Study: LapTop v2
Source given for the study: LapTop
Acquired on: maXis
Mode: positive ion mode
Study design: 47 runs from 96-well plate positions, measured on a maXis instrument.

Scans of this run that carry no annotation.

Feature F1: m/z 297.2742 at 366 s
strong (>30%): 169.1570 183.1376
medium (5-30%): 93.0694 95.0497 95.0888 105.0683 107.0866 109.0678 109.1010 109.1281 111.0832 133.0761 140.1129 149.1273 152.1021 184.1409 279.2418 281.1257

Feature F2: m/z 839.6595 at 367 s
strong (>30%): 155.1807 171.0984 184.0711 231.1712 249.1385 250.1565 309.1354 353.2153 451.3212 480.2739 498.2926 539.3189 544.3147 545.3451 553.3550 835.5370 837.4569 837.5534

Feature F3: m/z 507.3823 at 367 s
strong (>30%): 133.0999 155.0689 200.1028 227.1246 421.2184 505.3153
medium (5-30%): 94.0714 110.1024 123.1211 137.0977 159.0891 184.1135 213.1106 265.7190 371.2151 381.1911 475.3432 504.8034

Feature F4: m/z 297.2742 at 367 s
strong (>30%): 153.1255 183.1388
medium (5-30%): 67.0374 91.0563 97.0629 105.0726 107.0890 109.0997 121.1033 125.1084 162.0753 181.1543 184.1397 195.1370 231.0777 251.2416 261.2347 279.1058

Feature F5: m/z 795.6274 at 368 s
strong (>30%): 95.0480 144.0675 161.0947 176.1551 184.0822 253.1424 317.1628 335.2185 341.2075 377.2202 429.2985 451.3062 492.3087 499.2561 642.3618 791.5001 793.4632 793.5049

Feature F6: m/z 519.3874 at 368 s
strong (>30%): 517.3850
medium (5-30%): 173.0961 176.1212 177.1112 184.0763 195.1008 201.1578 202.1320 217.1210 225.1105 333.2034 341.1809 402.2328 481.3495 482.3622 516.3101 516.3697 517.2734

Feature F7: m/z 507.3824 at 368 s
strong (>30%): 111.0414 112.0495 131.0860 149.0954 156.0780 169.0809 172.1198 182.0661 202.1094 213.1137 229.1411 229.1622 349.2091 353.1966 421.2206 504.3428 505.3006 505.3333

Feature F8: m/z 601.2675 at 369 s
strong (>30%): 233.0777 381.0935 599.3420
medium (5-30%): 105.0722 107.0852 121.1028 131.0828 163.0776 191.1031 234.0827 247.1699 261.1107 379.2406 382.0976 413.3075 479.1663 480.1727 599.3831

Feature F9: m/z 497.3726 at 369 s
strong (>30%): 107.0879 123.1174 127.1138 209.1121 217.1558 227.1257 313.2698 337.2759 341.2177 383.2553 479.3653 480.3725 481.3397 494.3259 494.8064 495.2869 495.3469 495.4067

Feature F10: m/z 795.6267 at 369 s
strong (>30%): 108.0899 109.0659 125.0973 159.1181 163.1479 171.1108 173.0957 211.0890 227.1269 371.2288 407.2470 435.2395 463.2681 467.3135 470.2645 523.3222 792.4677 793.4722

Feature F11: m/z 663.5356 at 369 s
strong (>30%): 184.0734
medium (5-30%): 109.1006 125.0003 151.0740 157.0997 161.0946 185.0742 213.1235 251.1229 279.1610 349.1997 351.2048 365.1343 547.2886 647.4183 660.4393 661.3755 661.4443

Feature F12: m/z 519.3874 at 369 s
strong (>30%): 245.1367 516.3707 517.3755
medium (5-30%): 123.0793 125.0953 131.0857 135.1118 145.0996 159.1143 223.1237 246.1410 269.2218 279.2313 311.2611 399.2514 479.3203 481.3413 517.3135
